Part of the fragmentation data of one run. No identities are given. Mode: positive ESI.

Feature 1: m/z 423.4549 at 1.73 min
86.1028 9
90.9713 15
97.1003 17
99.1169 14
111.1144 11
151.1553 13
155.1772 13
160.9966 10
161.1172 11
170.1928 13
181.1522 14
181.8351 11
184.2092 23
185.2180 11
192.0510 11
219.2097 10
235.2453 10
254.2967 11
283.3006 10
289.1519 11
331.2502 10
337.3815 11
352.9773 10
355.3649 13
367.3937 23
374.0313 12
378.3294 10
378.9460 9
381.8363 11
382.4276 12
386.1862 11
387.3969 13
407.3560 15
409.4485 12
421.4525 20
423.4515 100

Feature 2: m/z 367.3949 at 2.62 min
85.0928 24
99.1135 26
113.1122 9
115.1116 11
125.1315 11
145.8961 9
163.1542 13
165.1572 11
169.1580 9
179.1398 9
183.1967 9
229.1033 9
243.0315 11
266.0757 11
267.3075 18
269.2847 18
277.2744 13
280.1589 9
282.9149 9
293.0620 11
293.2844 11
297.3221 11
299.2213 11
309.3156 21
311.2682 9
313.0688 11
325.3646 11
331.3372 11
339.3674 9
349.2105 9
352.3616 9
365.1368 21
365.3085 26
365.3643 16
365.3938 19
367.3942 100

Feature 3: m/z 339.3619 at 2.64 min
85.0973 8
97.0979 11
113.1272 15
128.1475 8
147.0418 8
167.0264 10
191.1650 8
214.2248 9
245.2302 10
247.2434 8
255.0589 11
269.2586 8
274.1190 12
283.2648 18
284.1729 9
285.2758 16
299.2607 38
309.1031 9
315.6638 10
317.2130 8
318.1902 9
321.1209 12
323.3743 9
325.1244 9
325.3447 27
328.0280 9
329.1883 23
331.8156 10
332.2554 11
336.1505 8
337.1048 28
337.1738 34
337.2243 9
337.3432 16
337.6716 12
339.3619 100

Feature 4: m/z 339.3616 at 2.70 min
83.0804 13
86.1001 15
111.1134 23
124.9530 12
137.1340 15
154.0789 14
169.2027 15
171.1572 16
181.1898 16
207.2111 11
243.0538 11
245.2273 12
253.0499 15
254.0406 13
265.2815 17
275.0770 12
277.2575 12
279.2628 12
281.2488 20
285.1749 12
285.2720 23
286.9351 12
299.0440 18
299.2558 34
301.2409 15
312.9345 13
319.3766 14
319.7849 12
321.3347 17
325.3013 20
335.2939 13
337.0998 35
337.1645 26
337.3444 32
337.6710 13
339.3583 100

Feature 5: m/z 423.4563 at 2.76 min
97.0979 27
111.1154 8
125.1282 9
128.1573 8
134.9423 6
155.1773 17
203.0656 9
209.1975 11
209.2227 11
237.2631 11
253.2858 8
271.1575 5
279.3091 6
281.3169 9
286.8978 8
286.9901 6
297.3163 7
309.0519 8
315.2593 10
332.9568 8
339.7320 6
341.3680 6
357.2776 8
361.8673 7
363.4092 8
365.3979 8
367.4037 11
379.3995 7
384.3470 8
403.4030 6
410.4595 8
410.9333 5
416.0562 7
421.1955 6
421.4449 30
423.4620 100

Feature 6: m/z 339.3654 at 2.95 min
84.9584 11
85.0962 49
95.0805 11
97.0978 19
107.0792 12
109.0616 14
123.1207 13
125.1297 11
140.9861 13
169.1962 17
179.0008 12
181.1547 13
212.8571 11
217.1911 13
220.0978 20
221.0783 18
238.7918 14
240.0443 13
248.0739 13
260.9377 12
263.0686 15
268.1226 15
277.2506 14
291.1075 17
295.2481 11
297.3211 24
299.2661 28
304.2045 14
313.2390 15
321.1103 11
322.2574 11
322.2910 12
331.2142 18
337.1087 19
337.3493 13
339.3641 100

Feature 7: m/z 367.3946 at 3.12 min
79.0544 8
85.0978 19
111.1118 8
125.1257 10
139.1471 12
177.1519 9
178.9996 8
183.2115 11
188.0181 8
197.2279 8
221.9957 8
224.0323 8
233.1812 9
237.1113 8
243.9858 8
260.0150 9
265.2923 10
305.0531 8
311.3253 10
324.0295 8
325.3495 11
325.9489 11
326.2837 8
331.3481 10
332.9952 8
333.0360 12
344.0041 11
347.3675 12
348.2811 15
349.8181 9
351.7788 8
353.3778 22
365.1289 10
365.2893 12
365.3774 20
367.3932 100

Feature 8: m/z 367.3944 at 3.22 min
79.0534 7
83.0819 9
89.0516 9
97.0979 17
99.1131 8
111.1218 10
113.1312 8
140.1450 8
164.1004 9
221.2213 9
232.1276 10
239.2800 10
241.0998 9
247.1200 9
267.0107 11
276.0089 9
284.2152 8
287.9992 8
295.2972 8
296.0915 8
299.2766 9
306.9579 11
324.2919 9
325.7934 8
339.3511 12
346.0907 10
349.3473 13
351.3213 8
356.3640 9
357.0114 11
359.0720 10
365.1556 14
365.3084 14
365.3472 10
365.3786 21
367.3961 100

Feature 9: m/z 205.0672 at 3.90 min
75.0385 12
81.0617 15
99.0006 100
109.1059 25
116.9789 11
117.0871 16
131.0021 23
140.0561 15
142.9495 12
144.9899 19
148.0631 14
149.0085 35
149.0717 17
149.1272 13
156.0857 16
162.9996 19
163.0494 11
163.0917 14
163.1131 15
164.1512 13
169.0848 20
171.0857 12
172.0735 12
174.0874 15
180.1036 16
181.0344 15
182.0395 12
183.1320 12
185.1301 12
187.0976 12
194.1088 16
201.0746 13
205.0683 20

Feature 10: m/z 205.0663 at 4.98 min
99.0011 100
103.0812 15
105.0278 10
122.0227 11
131.0268 10
147.0451 10
157.9688 11
158.0548 13
163.0688 10
167.1323 11
172.1213 12
173.0267 9
174.0528 13
174.0706 11
174.1302 17
177.0242 11
178.9969 9
182.1057 9
183.0508 8
191.0596 8
191.1101 14
192.9977 8
199.0727 11
199.9813 10
203.0207 10

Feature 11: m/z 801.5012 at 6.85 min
90.0575 2
133.0936 3
148.0792 2
156.9843 2
157.0775 4
169.0089 2
171.0635 3
173.0129 2
195.0181 2
199.0883 2
227.1251 3
303.2375 3
312.3444 3
321.0228 2
375.1890 3
379.1822 3
391.1728 2
397.2490 2
419.2108 3
421.2266 5
433.2666 2
463.2783 3
465.2375 3
509.2782 4
528.7816 2
535.0062 2
586.6619 2
598.8030 2
615.8156 2
780.5158 2
784.5635 3
797.5483 11
798.5468 6
798.5944 4
799.5655 3
801.5003 100

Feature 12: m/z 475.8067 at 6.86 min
89.0589 37
133.0870 100
175.1011 44
177.1102 68
177.1299 45
188.1094 42
210.1117 44
211.1184 37
217.0883 46
221.1362 51
243.1507 49
254.1390 48
277.2188 49
301.7219 41
304.1966 38
309.1500 39
315.2455 46
315.7114 38
326.7070 44
341.9334 62
348.1847 42
370.2287 38
393.2080 63
394.2189 73
402.4190 54
409.2567 41
409.4706 48
422.2430 65
437.2246 46
450.2161 41
456.7915 41
465.3188 68
467.2897 90
468.2970 41
473.3415 77
475.8103 45

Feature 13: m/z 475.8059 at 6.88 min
89.0556 100
119.0991 20
133.0826 96
145.0622 21
155.0994 24
177.1092 77
187.1508 21
188.1057 55
197.1100 25
207.1273 20
210.1114 24
221.1364 42
232.1242 43
235.1243 35
242.9519 25
252.1768 20
254.1435 25
256.1811 22
271.1901 23
277.1093 32
278.2406 25
283.1735 35
305.1866 38
327.2089 27
331.1723 21
331.9216 20
409.2478 22
411.2251 30
437.2273 32
457.3032 27
459.2750 28
464.8195 48
465.2389 20
465.2641 31
467.2857 72
467.3263 28

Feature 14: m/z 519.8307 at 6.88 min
89.0561 60
113.1236 19
121.0544 19
121.0947 24
133.0826 96
134.0881 34
144.0768 31
147.0551 24
177.1096 100
188.0991 19
196.1203 19
199.1261 27
210.1187 63
219.1235 20
254.1459 51
276.1582 62
278.2232 39
326.7232 41
346.7513 20
349.1917 19
397.2235 19
402.8669 19
415.2492 20
437.2421 33
453.2634 19
454.0137 22
478.2957 24
481.2569 32
497.0304 24
499.4662 22
508.8355 21
509.3508 18
511.3214 52
511.8180 19
512.3281 35
513.8352 24

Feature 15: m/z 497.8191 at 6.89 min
83.0820 21
89.0566 76
133.0859 100
166.0854 18
177.1122 39
188.1035 22
199.1237 28
210.1188 26
221.1357 26
232.1279 43
243.1471 20
254.1443 17
261.1300 27
261.1819 16
276.1646 17
277.1790 19
283.1727 17
298.1683 22
304.1966 18
315.2202 17
337.2257 19
377.1951 16
393.2054 25
422.2736 19
433.2357 21
437.2440 27
445.3029 17
481.2589 23
486.8290 55
487.3258 30
487.8269 47
489.3041 48
489.8114 26
495.2563 18
495.3440 33
497.8227 87

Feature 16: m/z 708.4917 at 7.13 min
89.0552 23
105.0400 9
115.0368 9
147.0751 9
149.0243 8
163.0722 11
186.0759 9
199.0925 9
232.1901 10
233.1920 22
234.0626 11
234.1882 11
277.2229 6
287.1468 10
300.8793 8
310.1943 9
315.1880 16
375.1991 8
385.2152 6
406.0575 6
433.0073 9
453.2245 12
467.4945 7
477.7668 6
480.7386 9
489.1498 10
501.0156 9
528.2394 12
579.3787 9
648.3146 8
663.1689 8
691.4522 22
692.4749 26
705.5018 11
706.4916 20
708.4846 100

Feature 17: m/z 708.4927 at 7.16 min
117.9942 6
121.0969 5
133.0827 20
135.0784 6
147.0756 5
171.0623 6
178.1136 6
197.0310 6
207.0537 6
221.1379 13
231.1688 6
233.1913 23
234.1911 8
243.1266 6
251.0481 8
253.1399 6
277.2173 12
279.0921 5
306.9957 7
321.2422 16
413.7660 6
443.9823 5
453.2336 9
454.1957 6
486.9325 5
523.2738 6
579.3459 8
596.8659 6
639.7763 6
676.4119 8
691.4566 5
692.4767 11
705.4998 33
705.6011 6
706.5094 20
708.4943 100

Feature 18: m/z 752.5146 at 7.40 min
87.0414 4
89.0545 16
90.0615 2
122.0621 3
123.0773 2
133.0833 7
134.0870 2
136.0769 2
147.0806 2
149.0915 2
149.1111 3
165.0861 2
178.1174 2
209.1126 3
216.0941 3
233.1884 9
243.1212 3
277.2179 10
278.1866 2
278.2207 5
331.1852 2
360.8472 3
409.2951 2
414.7806 3
419.8773 2
435.2168 3
493.9918 2
541.0260 2
595.7767 2
687.4951 3
708.0319 2
733.8012 2
735.4932 18
736.4927 3
750.4738 2
752.5215 100

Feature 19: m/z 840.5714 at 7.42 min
87.0406 7
89.0560 22
93.0650 5
117.0873 6
121.0580 5
133.0789 7
177.1135 22
193.1382 6
209.1110 7
222.1135 5
223.0524 9
233.1788 5
277.2163 53
278.2289 5
279.1680 5
325.8356 6
333.7334 6
361.2401 5
399.2202 5
442.2744 6
507.2755 7
531.8884 5
620.9480 5
635.5123 6
670.4133 5
672.4059 6
722.1893 5
722.8773 5
797.0578 6
797.4492 6
816.5280 5
823.4056 6
823.5529 12
823.5833 12
824.5474 14
840.5748 100

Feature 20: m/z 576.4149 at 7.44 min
89.0553 25
109.0989 5
111.1167 6
125.1294 4
133.0815 15
147.0742 8
159.1158 4
173.0544 6
199.0895 4
205.1526 8
221.1359 5
233.1898 15
235.1286 5
251.0860 6
255.2089 5
277.2153 13
281.3149 4
317.2052 5
323.1096 4
350.3138 4
363.1750 5
381.9240 5
448.2479 3
515.3929 5
518.8231 5
529.8951 5
530.8873 3
553.3103 3
559.3491 6
559.4025 8
560.3826 6
561.4026 4
570.1729 4
573.3147 3
574.0985 4
576.4175 100

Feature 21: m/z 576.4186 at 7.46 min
89.0574 6
90.0581 8
115.0332 5
119.0330 6
121.0590 7
133.0821 6
137.1303 7
147.0796 5
163.0999 7
177.1098 12
177.1393 10
178.1297 4
185.0189 8
185.1322 4
193.1254 5
199.0949 5
233.1908 27
243.1154 8
277.2233 14
297.1783 9
314.1346 8
337.0668 10
346.0798 6
401.2350 7
409.0897 5
409.2366 6
415.8253 6
447.2651 6
454.3051 5
463.7911 6
476.2815 6
509.2993 6
529.8486 6
559.3783 38
560.4048 5
576.4164 100

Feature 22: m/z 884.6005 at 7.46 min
87.0387 7
89.0525 14
133.0837 13
167.1066 4
177.1118 4
181.0413 4
233.1885 7
234.1917 4
259.1992 5
277.2172 23
293.9279 5
303.2274 4
364.8404 5
380.8414 5
463.2444 3
464.2601 4
469.6969 4
503.7553 3
569.9628 4
580.0567 9
595.2820 3
596.0225 3
598.6251 3
625.3924 3
633.8820 4
656.3571 3
667.6912 5
669.3632 4
791.9814 4
799.0880 4
843.0508 4
843.4218 4
867.5616 10
868.5350 4
883.0159 4
884.5943 100

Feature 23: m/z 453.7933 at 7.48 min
89.0588 48
91.0477 44
102.0626 33
121.0556 37
127.1456 44
133.0857 47
145.0437 55
165.0893 55
169.1864 38
170.0938 36
170.2017 37
179.1783 38
267.0529 36
277.1769 38
277.2223 33
278.1017 41
303.2323 37
317.1752 32
321.2408 47
348.2098 42
359.1568 40
378.2344 38
381.4111 33
386.7412 97
389.7207 64
390.2189 36
431.2522 44
435.4607 53
437.3285 34
438.4625 33
442.7980 52
443.3079 44
443.8131 40
445.2858 100
451.2302 81
451.2966 88

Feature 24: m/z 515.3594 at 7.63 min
89.0539 27
91.0493 14
93.0654 11
121.0613 37
133.0842 28
147.0788 16
155.1827 16
165.0883 10
177.1151 26
192.9267 8
193.1033 9
209.1284 10
221.1450 13
233.2152 11
237.8968 8
255.9999 12
271.1510 11
276.8895 9
277.1537 12
277.2177 36
315.1897 17
321.2419 17
332.9327 8
359.2081 9
361.9939 9
385.2087 9
403.2315 73
450.9102 9
452.2440 15
452.7728 22
460.3199 9
471.3463 13
481.7601 9
489.7256 14
495.2326 12
515.3652 100

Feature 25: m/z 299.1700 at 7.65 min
157.1206 6
181.0405 4
194.0932 8
199.1055 6
207.0499 8
227.2027 4
233.0626 6
233.0844 8
277.1460 9
283.1812 4
297.3167 9
299.1710 100

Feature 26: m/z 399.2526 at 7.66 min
85.0982 10
101.0947 8
113.1278 11
115.0328 9
121.0620 14
133.0845 13
136.0942 8
165.0890 15
166.0886 7
166.9156 9
187.0396 10
199.0728 49
200.0823 8
227.1084 7
252.9244 6
253.0376 9
271.1061 6
271.1533 42
272.1285 6
272.1614 20
279.2929 10
289.1277 7
299.1655 48
300.1653 42
319.9735 6
338.8665 5
339.3712 21
339.6873 9
340.3608 5
381.3272 7
382.9226 10
383.2434 15
383.2853 50
384.2817 7
384.7021 5
399.2550 100

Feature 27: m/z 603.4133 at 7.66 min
80.9409 8
83.0726 8
87.0473 10
89.0571 23
102.0648 11
111.1120 8
121.0552 8
131.0670 7
133.0835 38
147.0771 13
167.1237 8
177.1115 31
202.9201 6
216.0496 8
221.1385 24
233.1465 8
233.1947 18
234.1967 9
253.1395 9
255.1636 16
277.2138 37
297.1632 7
306.8890 8
364.3964 7
365.2637 7
366.2760 12
371.1955 6
398.9815 8
409.7485 9
448.2654 7
491.2596 7
491.2906 6
507.2837 7
523.1478 6
585.9839 8
603.4160 100

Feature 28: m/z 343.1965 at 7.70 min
117.0623 6
151.1106 10
152.0557 10
164.1522 8
177.1707 11
191.0575 13
191.1766 8
218.1053 15
227.0725 7
233.0597 6
233.0826 8
238.2291 6
283.2742 5
285.2706 12
300.2517 7
321.1818 8
343.1965 100

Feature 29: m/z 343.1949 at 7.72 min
81.0651 8
99.1084 8
139.0427 11
139.1093 9
139.1426 11
145.0144 7
152.0569 9
163.0753 11
163.1578 7
164.0829 10
171.1340 7
174.0606 7
189.0359 7
211.1303 6
221.0708 8
225.0274 7
235.2342 8
251.0826 9
259.0947 6
265.2354 4
281.1844 11
281.9678 10
283.3094 10
300.2540 7
301.2613 8
302.2573 5
321.1822 7
323.9759 5
324.3385 6
325.3176 8
326.0350 4
326.2429 8
327.2005 6
341.3052 8
343.1934 100

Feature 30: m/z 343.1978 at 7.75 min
113.0911 8
118.9993 10
119.0166 10
121.0620 10
138.0338 7
139.0411 8
163.0261 13
164.0822 11
173.0616 11
195.1694 12
236.2471 10
238.1096 6
265.2572 5
266.2434 6
269.1504 9
282.1551 7
283.0772 6
283.2697 13
284.2813 8
290.8780 7
299.2569 12
299.9272 12
300.2615 14
301.3286 10
322.1191 6
324.3414 7
325.3288 6
326.3218 11
341.3105 7
343.1965 100

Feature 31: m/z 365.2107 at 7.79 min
83.0794 8
111.1157 12
149.0237 12
166.9359 15
209.2290 9
233.0663 9
266.1418 5
303.1224 8
322.9955 6
339.7471 9
343.1938 9
346.1049 11
347.1665 5
363.2999 14
365.2084 100

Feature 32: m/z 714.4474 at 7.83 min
188.0628 2
199.0903 1
200.0934 3
215.0815 3
216.0923 2
234.1953 2
257.1304 2
259.1124 2
260.1664 2
273.1369 1
287.1515 4
348.1862 1
375.2003 2
387.2224 2
391.1802 2
435.1805 1
463.2555 2
479.2492 2
592.2006 1
633.0128 1
641.3262 3
642.3564 2
660.3085 2
709.0583 1
710.5185 2
711.4030 2
711.5256 2
712.4964 2
714.4481 100

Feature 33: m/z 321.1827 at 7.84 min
91.0490 7
113.1262 6
128.0596 8
161.0643 9
195.0753 8
227.9378 5
261.0939 6
275.1581 6
305.2627 8
308.9950 9
319.2348 6
319.3142 6
321.1828 100

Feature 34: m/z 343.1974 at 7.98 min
86.0617 5
89.0566 7
97.0978 24
111.1140 11
113.1295 7
121.1003 9
135.1162 9
143.8813 10
163.1504 7
253.0833 10
265.2462 10
284.3024 8
298.2525 15
299.2623 19
305.0367 10
314.7954 6
315.9493 13
325.3148 6
325.3445 8
327.2563 6
334.2216 11
341.1391 11
341.2174 7
343.1965 100

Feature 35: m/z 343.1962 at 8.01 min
133.1050 10
135.1147 9
145.0180 5
153.1251 10
157.1457 8
163.0278 7
170.0209 9
171.9324 6
181.8311 10
182.0904 7
182.1552 7
189.1629 9
207.0585 8
233.0758 33
233.1871 9
240.1126 11
251.0889 8
271.1521 10
274.3418 6
283.3025 9
285.2837 8
296.2373 12
300.2510 8
313.1811 14
321.1949 16
322.1304 10
325.3215 5
341.0833 5
341.2327 8
343.1958 100

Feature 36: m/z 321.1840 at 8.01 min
109.0935 9
117.0394 9
125.1319 9
126.0441 11
135.1130 9
163.0262 5
171.0306 5
207.0539 9
212.0035 11
228.0400 7
237.9364 12
261.9629 10
266.1269 8
279.8166 6
283.9696 6
319.2278 7
321.1861 100

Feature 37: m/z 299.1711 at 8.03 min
101.0558 8
116.0005 6
121.1031 7
137.0966 5
139.0475 10
149.1270 7
152.0329 4
152.1001 7
163.0287 4
163.1500 5
183.0314 6
183.0784 8
197.0884 4
207.0597 9
227.0932 6
237.2181 8
251.0703 7
255.1128 12
256.2270 8
276.0251 6
286.0937 12
290.9621 10
299.1710 100

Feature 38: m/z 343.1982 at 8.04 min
85.0991 9
97.1035 12
105.0308 7
132.0391 7
161.0220 8
163.0256 6
183.0797 11
185.1525 9
207.0509 10
218.0968 8
233.0728 8
240.1582 6
245.2268 5
253.2032 5
253.2556 6
266.2588 4
274.9342 6
277.0092 5
277.0668 6
277.0883 6
280.1459 6
281.2478 5
283.2651 11
287.0745 8
296.9898 7
298.9227 7
299.2242 7
300.2698 9
307.1451 9
319.1299 9
321.1857 8
327.2019 5
341.3029 16
343.1953 100

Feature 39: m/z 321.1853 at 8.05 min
137.1287 9
144.0552 15
183.0726 11
200.1997 14
207.0553 33
237.1246 7
245.0192 5
261.9116 8
280.9029 6
283.0191 8
304.1279 10
319.2169 6
321.1825 100

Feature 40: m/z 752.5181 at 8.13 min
89.0558 21
118.0630 4
119.0810 4
121.0620 8
131.0716 4
133.0848 15
149.0938 3
165.0902 4
177.1111 9
178.1334 4
186.1031 5
191.0986 6
233.1898 7
234.1969 8
268.1713 4
271.1476 6
277.2146 9
278.2057 4
279.1195 4
321.2599 3
323.2478 5
340.8992 5
351.9633 3
361.0384 4
372.8961 4
456.2854 3
463.2469 4
475.8057 5
479.2634 3
602.9868 4
645.1241 4
673.7303 4
713.4483 3
735.4905 4
749.4655 5
752.5231 100

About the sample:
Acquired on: maXis 4G
Study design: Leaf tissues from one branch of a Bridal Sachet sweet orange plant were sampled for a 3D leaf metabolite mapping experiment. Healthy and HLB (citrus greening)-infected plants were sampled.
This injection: run type: blank
Data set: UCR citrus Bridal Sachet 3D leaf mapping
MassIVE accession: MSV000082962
